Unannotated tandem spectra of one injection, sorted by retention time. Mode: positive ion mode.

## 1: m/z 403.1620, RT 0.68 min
<ions>
<peak mz="115.9640" RelativeIntensity="12"/>
<peak mz="117.9584" RelativeIntensity="8"/>
<peak mz="167.0723" RelativeIntensity="7"/>
<peak mz="210.9145" RelativeIntensity="7"/>
<peak mz="285.1205" RelativeIntensity="6"/>
<peak mz="319.1548" RelativeIntensity="6"/>
<peak mz="331.9492" RelativeIntensity="7"/>
<peak mz="373.9655" RelativeIntensity="10"/>
<peak mz="374.9633" RelativeIntensity="7"/>
<peak mz="403.1577" RelativeIntensity="100"/>
</ions>

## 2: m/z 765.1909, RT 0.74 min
<ions>
<peak mz="303.0514" RelativeIntensity="4"/>
<peak mz="324.0219" RelativeIntensity="6"/>
<peak mz="325.0155" RelativeIntensity="4"/>
<peak mz="331.1045" RelativeIntensity="7"/>
<peak mz="463.1430" RelativeIntensity="100"/>
<peak mz="464.1477" RelativeIntensity="17"/>
<peak mz="465.1513" RelativeIntensity="7"/>
<peak mz="622.0383" RelativeIntensity="4"/>
<peak mz="677.9658" RelativeIntensity="7"/>
<peak mz="765.1821" RelativeIntensity="82"/>
</ions>

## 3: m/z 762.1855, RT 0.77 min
<ions>
<peak mz="140.0690" RelativeIntensity="7"/>
<peak mz="303.0501" RelativeIntensity="16"/>
<peak mz="331.1007" RelativeIntensity="10"/>
<peak mz="463.1449" RelativeIntensity="100"/>
<peak mz="464.1392" RelativeIntensity="13"/>
<peak mz="622.0305" RelativeIntensity="8"/>
<peak mz="633.1315" RelativeIntensity="11"/>
<peak mz="677.9604" RelativeIntensity="8"/>
<peak mz="678.9692" RelativeIntensity="9"/>
<peak mz="695.9731" RelativeIntensity="8"/>
</ions>

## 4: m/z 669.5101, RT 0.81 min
<ions>
<peak mz="284.0018" RelativeIntensity="7"/>
<peak mz="291.0438" RelativeIntensity="6"/>
<peak mz="394.7667" RelativeIntensity="6"/>
<peak mz="401.8840" RelativeIntensity="6"/>
<peak mz="413.9843" RelativeIntensity="6"/>
<peak mz="540.0200" RelativeIntensity="18"/>
<peak mz="602.0250" RelativeIntensity="27"/>
<peak mz="622.0290" RelativeIntensity="100"/>
<peak mz="623.0493" RelativeIntensity="11"/>
<peak mz="624.0378" RelativeIntensity="7"/>
</ions>

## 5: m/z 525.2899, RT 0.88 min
<ions>
<peak mz="118.9903" RelativeIntensity="6"/>
<peak mz="147.1195" RelativeIntensity="5"/>
<peak mz="217.0996" RelativeIntensity="5"/>
<peak mz="248.0115" RelativeIntensity="6"/>
<peak mz="280.0011" RelativeIntensity="6"/>
<peak mz="305.8683" RelativeIntensity="5"/>
<peak mz="321.0763" RelativeIntensity="5"/>
<peak mz="331.1800" RelativeIntensity="6"/>
<peak mz="369.7549" RelativeIntensity="5"/>
<peak mz="525.2906" RelativeIntensity="100"/>
</ions>

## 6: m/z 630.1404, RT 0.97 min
<ions>
<peak mz="219.0185" RelativeIntensity="22"/>
<peak mz="237.0334" RelativeIntensity="10"/>
<peak mz="303.0492" RelativeIntensity="100"/>
<peak mz="304.0536" RelativeIntensity="12"/>
<peak mz="324.0259" RelativeIntensity="11"/>
<peak mz="325.0315" RelativeIntensity="18"/>
<peak mz="331.1011" RelativeIntensity="95"/>
<peak mz="377.0197" RelativeIntensity="28"/>
<peak mz="395.0305" RelativeIntensity="28"/>
<peak mz="503.0487" RelativeIntensity="14"/>
</ions>

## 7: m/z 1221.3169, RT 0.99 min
<ions>
<peak mz="303.0505" RelativeIntensity="100"/>
<peak mz="304.0536" RelativeIntensity="18"/>
<peak mz="465.1042" RelativeIntensity="11"/>
</ions>

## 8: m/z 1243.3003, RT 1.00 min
<ions>
<peak mz="303.0508" RelativeIntensity="10"/>
<peak mz="633.1437" RelativeIntensity="100"/>
<peak mz="634.1461" RelativeIntensity="29"/>
<peak mz="635.1465" RelativeIntensity="6"/>
</ions>

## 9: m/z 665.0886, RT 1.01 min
<ions>
<peak mz="234.9937" RelativeIntensity="14"/>
<peak mz="388.9608" RelativeIntensity="10"/>
<peak mz="392.9854" RelativeIntensity="20"/>
<peak mz="419.9775" RelativeIntensity="12"/>
<peak mz="452.9913" RelativeIntensity="10"/>
<peak mz="518.0129" RelativeIntensity="14"/>
<peak mz="519.0252" RelativeIntensity="19"/>
<peak mz="540.0101" RelativeIntensity="20"/>
<peak mz="622.0290" RelativeIntensity="100"/>
<peak mz="622.9866" RelativeIntensity="10"/>
</ions>

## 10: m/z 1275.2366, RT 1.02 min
<ions>
<peak mz="503.0348" RelativeIntensity="14"/>
<peak mz="518.0175" RelativeIntensity="16"/>
<peak mz="519.0224" RelativeIntensity="85"/>
<peak mz="520.0237" RelativeIntensity="11"/>
<peak mz="521.0255" RelativeIntensity="25"/>
<peak mz="633.1465" RelativeIntensity="25"/>
<peak mz="658.0062" RelativeIntensity="100"/>
<peak mz="659.0065" RelativeIntensity="48"/>
<peak mz="660.0125" RelativeIntensity="11"/>
<peak mz="665.0789" RelativeIntensity="32"/>
</ions>

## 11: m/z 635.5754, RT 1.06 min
<ions>
<peak mz="237.0317" RelativeIntensity="13"/>
<peak mz="303.0473" RelativeIntensity="26"/>
<peak mz="304.0518" RelativeIntensity="11"/>
<peak mz="325.0322" RelativeIntensity="11"/>
<peak mz="331.1003" RelativeIntensity="85"/>
<peak mz="340.9885" RelativeIntensity="12"/>
<peak mz="377.0126" RelativeIntensity="18"/>
<peak mz="395.0275" RelativeIntensity="26"/>
<peak mz="622.0265" RelativeIntensity="41"/>
<peak mz="633.1447" RelativeIntensity="100"/>
</ions>

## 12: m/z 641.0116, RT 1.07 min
<ions>
<peak mz="332.8507" RelativeIntensity="6"/>
<peak mz="435.9799" RelativeIntensity="6"/>
<peak mz="518.0001" RelativeIntensity="10"/>
<peak mz="540.0068" RelativeIntensity="9"/>
<peak mz="582.0154" RelativeIntensity="12"/>
<peak mz="599.9344" RelativeIntensity="6"/>
<peak mz="602.0258" RelativeIntensity="100"/>
<peak mz="603.0332" RelativeIntensity="19"/>
<peak mz="622.0174" RelativeIntensity="8"/>
<peak mz="637.9511" RelativeIntensity="8"/>
</ions>

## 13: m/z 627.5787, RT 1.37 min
<ions>
<peak mz="287.0567" RelativeIntensity="24"/>
<peak mz="361.0164" RelativeIntensity="14"/>
<peak mz="478.0001" RelativeIntensity="10"/>
<peak mz="479.9932" RelativeIntensity="14"/>
<peak mz="487.0505" RelativeIntensity="17"/>
<peak mz="542.0089" RelativeIntensity="10"/>
<peak mz="622.0237" RelativeIntensity="49"/>
<peak mz="623.0285" RelativeIntensity="23"/>
<peak mz="624.0321" RelativeIntensity="100"/>
<peak mz="625.0302" RelativeIntensity="55"/>
</ions>

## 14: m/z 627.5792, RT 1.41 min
<ions>
<peak mz="219.0190" RelativeIntensity="20"/>
<peak mz="287.0534" RelativeIntensity="29"/>
<peak mz="361.0191" RelativeIntensity="44"/>
<peak mz="379.0299" RelativeIntensity="18"/>
<peak mz="487.0485" RelativeIntensity="15"/>
<peak mz="540.0059" RelativeIntensity="14"/>
<peak mz="622.0260" RelativeIntensity="78"/>
<peak mz="623.0278" RelativeIntensity="14"/>
<peak mz="624.0327" RelativeIntensity="100"/>
<peak mz="625.0320" RelativeIntensity="48"/>
</ions>

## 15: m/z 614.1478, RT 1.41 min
<ions>
<peak mz="177.0064" RelativeIntensity="13"/>
<peak mz="219.0163" RelativeIntensity="17"/>
<peak mz="287.0538" RelativeIntensity="68"/>
<peak mz="288.0609" RelativeIntensity="19"/>
<peak mz="303.0540" RelativeIntensity="15"/>
<peak mz="308.0280" RelativeIntensity="30"/>
<peak mz="309.0426" RelativeIntensity="22"/>
<peak mz="331.0990" RelativeIntensity="100"/>
<peak mz="337.2174" RelativeIntensity="13"/>
<peak mz="403.0309" RelativeIntensity="12"/>
</ions>

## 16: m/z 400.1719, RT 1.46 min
<ions>
<peak mz="115.9605" RelativeIntensity="40"/>
<peak mz="133.9710" RelativeIntensity="35"/>
<peak mz="158.1158" RelativeIntensity="16"/>
<peak mz="221.1077" RelativeIntensity="100"/>
<peak mz="222.1142" RelativeIntensity="17"/>
<peak mz="247.1214" RelativeIntensity="17"/>
<peak mz="247.9358" RelativeIntensity="12"/>
<peak mz="331.9594" RelativeIntensity="11"/>
<peak mz="352.1941" RelativeIntensity="14"/>
<peak mz="397.9625" RelativeIntensity="14"/>
</ions>

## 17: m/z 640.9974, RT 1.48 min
<ions>
<peak mz="313.2786" RelativeIntensity="6"/>
<peak mz="325.1992" RelativeIntensity="5"/>
<peak mz="518.0096" RelativeIntensity="10"/>
<peak mz="540.0022" RelativeIntensity="6"/>
<peak mz="582.0091" RelativeIntensity="9"/>
<peak mz="602.0222" RelativeIntensity="100"/>
<peak mz="603.0344" RelativeIntensity="17"/>
<peak mz="604.0302" RelativeIntensity="7"/>
<peak mz="622.0148" RelativeIntensity="5"/>
<peak mz="638.0085" RelativeIntensity="10"/>
</ions>

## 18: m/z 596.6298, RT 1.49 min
<ions>
<peak mz="155.0820" RelativeIntensity="11"/>
<peak mz="213.0813" RelativeIntensity="9"/>
<peak mz="256.9576" RelativeIntensity="9"/>
<peak mz="263.1409" RelativeIntensity="36"/>
<peak mz="287.0530" RelativeIntensity="100"/>
<peak mz="288.0605" RelativeIntensity="21"/>
<peak mz="324.1331" RelativeIntensity="10"/>
<peak mz="558.0123" RelativeIntensity="9"/>
<peak mz="576.3895" RelativeIntensity="29"/>
<peak mz="577.3904" RelativeIntensity="26"/>
</ions>

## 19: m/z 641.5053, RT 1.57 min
<ions>
<peak mz="457.9799" RelativeIntensity="5"/>
<peak mz="518.0103" RelativeIntensity="7"/>
<peak mz="520.0048" RelativeIntensity="7"/>
<peak mz="540.0048" RelativeIntensity="10"/>
<peak mz="542.0011" RelativeIntensity="5"/>
<peak mz="582.0121" RelativeIntensity="12"/>
<peak mz="602.0201" RelativeIntensity="100"/>
<peak mz="603.0235" RelativeIntensity="15"/>
<peak mz="619.9548" RelativeIntensity="6"/>
<peak mz="637.9620" RelativeIntensity="7"/>
</ions>

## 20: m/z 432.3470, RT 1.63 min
<ions>
<peak mz="112.0764" RelativeIntensity="15"/>
<peak mz="159.1154" RelativeIntensity="3"/>
<peak mz="217.1293" RelativeIntensity="4"/>
<peak mz="255.2068" RelativeIntensity="7"/>
<peak mz="273.2190" RelativeIntensity="11"/>
<peak mz="274.2260" RelativeIntensity="4"/>
<peak mz="412.3191" RelativeIntensity="11"/>
<peak mz="413.3282" RelativeIntensity="5"/>
<peak mz="414.3373" RelativeIntensity="100"/>
<peak mz="415.3387" RelativeIntensity="19"/>
</ions>

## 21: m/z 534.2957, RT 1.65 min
<ions>
<peak mz="97.0297" RelativeIntensity="7"/>
<peak mz="112.0750" RelativeIntensity="42"/>
<peak mz="124.1103" RelativeIntensity="8"/>
<peak mz="145.0491" RelativeIntensity="9"/>
<peak mz="414.3340" RelativeIntensity="63"/>
<peak mz="415.3375" RelativeIntensity="15"/>
<peak mz="526.7534" RelativeIntensity="8"/>
<peak mz="527.7629" RelativeIntensity="100"/>
<peak mz="528.2681" RelativeIntensity="46"/>
<peak mz="528.7662" RelativeIntensity="16"/>
</ions>

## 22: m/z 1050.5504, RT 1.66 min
<ions>
<peak mz="145.0482" RelativeIntensity="3"/>
<peak mz="271.2044" RelativeIntensity="3"/>
<peak mz="295.1043" RelativeIntensity="5"/>
<peak mz="1030.5179" RelativeIntensity="4"/>
<peak mz="1031.5165" RelativeIntensity="5"/>
<peak mz="1032.5320" RelativeIntensity="100"/>
<peak mz="1033.5381" RelativeIntensity="51"/>
<peak mz="1034.4529" RelativeIntensity="4"/>
<peak mz="1034.5375" RelativeIntensity="17"/>
<peak mz="1048.5294" RelativeIntensity="6"/>
</ions>

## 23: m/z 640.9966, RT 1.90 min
<ions>
<peak mz="373.9618" RelativeIntensity="9"/>
<peak mz="477.9914" RelativeIntensity="7"/>
<peak mz="518.0049" RelativeIntensity="8"/>
<peak mz="538.0053" RelativeIntensity="7"/>
<peak mz="540.0091" RelativeIntensity="7"/>
<peak mz="562.0093" RelativeIntensity="12"/>
<peak mz="582.0275" RelativeIntensity="12"/>
<peak mz="602.0236" RelativeIntensity="100"/>
<peak mz="603.0320" RelativeIntensity="18"/>
<peak mz="637.9691" RelativeIntensity="10"/>
</ions>

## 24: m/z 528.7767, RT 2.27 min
<ions>
<peak mz="114.0925" RelativeIntensity="8"/>
<peak mz="145.0504" RelativeIntensity="10"/>
<peak mz="161.1349" RelativeIntensity="20"/>
<peak mz="255.2130" RelativeIntensity="14"/>
<peak mz="273.2230" RelativeIntensity="8"/>
<peak mz="416.3509" RelativeIntensity="28"/>
<peak mz="417.3563" RelativeIntensity="10"/>
<peak mz="457.2005" RelativeIntensity="17"/>
<peak mz="479.1389" RelativeIntensity="12"/>
<peak mz="528.7725" RelativeIntensity="100"/>
</ions>

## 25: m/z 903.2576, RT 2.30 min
<ions>
<peak mz="149.0256" RelativeIntensity="6"/>
<peak mz="167.0347" RelativeIntensity="9"/>
<peak mz="177.0558" RelativeIntensity="54"/>
<peak mz="245.0866" RelativeIntensity="17"/>
<peak mz="255.2052" RelativeIntensity="10"/>
<peak mz="287.0556" RelativeIntensity="100"/>
<peak mz="288.0626" RelativeIntensity="16"/>
<peak mz="291.0882" RelativeIntensity="15"/>
<peak mz="900.4891" RelativeIntensity="15"/>
<peak mz="901.4884" RelativeIntensity="7"/>
</ions>

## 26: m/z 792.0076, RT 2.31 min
<ions>
<peak mz="110.0717" RelativeIntensity="50"/>
<peak mz="213.0892" RelativeIntensity="10"/>
<peak mz="263.1392" RelativeIntensity="100"/>
<peak mz="264.1433" RelativeIntensity="20"/>
<peak mz="283.1408" RelativeIntensity="12"/>
<peak mz="310.1413" RelativeIntensity="16"/>
<peak mz="311.1386" RelativeIntensity="14"/>
<peak mz="464.2149" RelativeIntensity="11"/>
<peak mz="527.7401" RelativeIntensity="12"/>
<peak mz="655.2808" RelativeIntensity="10"/>
</ions>

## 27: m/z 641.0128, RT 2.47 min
<ions>
<peak mz="177.0576" RelativeIntensity="11"/>
<peak mz="323.0921" RelativeIntensity="18"/>
<peak mz="351.0829" RelativeIntensity="14"/>
<peak mz="455.9868" RelativeIntensity="12"/>
<peak mz="460.1794" RelativeIntensity="11"/>
<peak mz="540.0198" RelativeIntensity="10"/>
<peak mz="582.0121" RelativeIntensity="13"/>
<peak mz="602.0223" RelativeIntensity="100"/>
<peak mz="603.0266" RelativeIntensity="22"/>
<peak mz="619.9767" RelativeIntensity="12"/>
</ions>

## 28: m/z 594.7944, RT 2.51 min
<ions>
<peak mz="140.1062" RelativeIntensity="53"/>
<peak mz="161.1314" RelativeIntensity="31"/>
<peak mz="255.2093" RelativeIntensity="100"/>
<peak mz="256.2151" RelativeIntensity="20"/>
<peak mz="257.2198" RelativeIntensity="12"/>
<peak mz="273.2188" RelativeIntensity="19"/>
<peak mz="435.2716" RelativeIntensity="37"/>
<peak mz="574.3686" RelativeIntensity="36"/>
<peak mz="575.3804" RelativeIntensity="21"/>
<peak mz="576.3906" RelativeIntensity="18"/>
</ions>

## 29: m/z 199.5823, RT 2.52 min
<ions>
<peak mz="84.0772" RelativeIntensity="22"/>
<peak mz="139.0546" RelativeIntensity="99"/>
<peak mz="159.0289" RelativeIntensity="27"/>
<peak mz="166.0736" RelativeIntensity="19"/>
<peak mz="177.0598" RelativeIntensity="58"/>
<peak mz="178.0629" RelativeIntensity="23"/>
<peak mz="183.0293" RelativeIntensity="100"/>
<peak mz="184.0336" RelativeIntensity="23"/>
<peak mz="187.0219" RelativeIntensity="55"/>
<peak mz="196.0790" RelativeIntensity="36"/>
</ions>

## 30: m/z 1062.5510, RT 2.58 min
<ions>
<peak mz="145.0510" RelativeIntensity="13"/>
<peak mz="253.1974" RelativeIntensity="12"/>
<peak mz="396.3279" RelativeIntensity="12"/>
<peak mz="397.3327" RelativeIntensity="5"/>
<peak mz="414.3363" RelativeIntensity="20"/>
<peak mz="415.3585" RelativeIntensity="7"/>
<peak mz="576.3905" RelativeIntensity="15"/>
<peak mz="577.3958" RelativeIntensity="8"/>
<peak mz="900.4849" RelativeIntensity="5"/>
<peak mz="1062.5416" RelativeIntensity="100"/>
</ions>

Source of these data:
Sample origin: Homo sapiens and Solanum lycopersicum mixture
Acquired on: maXis
Preparation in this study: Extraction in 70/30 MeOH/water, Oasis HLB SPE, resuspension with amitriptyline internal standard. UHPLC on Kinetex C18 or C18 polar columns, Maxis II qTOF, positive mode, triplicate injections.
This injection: material: mixture of human serum (NIST SRM 1950), human fecal extracts and tomato seedling extract; serum percent: 50; extract: 70/30 methanol/water, SPE Oasis HLB
Title: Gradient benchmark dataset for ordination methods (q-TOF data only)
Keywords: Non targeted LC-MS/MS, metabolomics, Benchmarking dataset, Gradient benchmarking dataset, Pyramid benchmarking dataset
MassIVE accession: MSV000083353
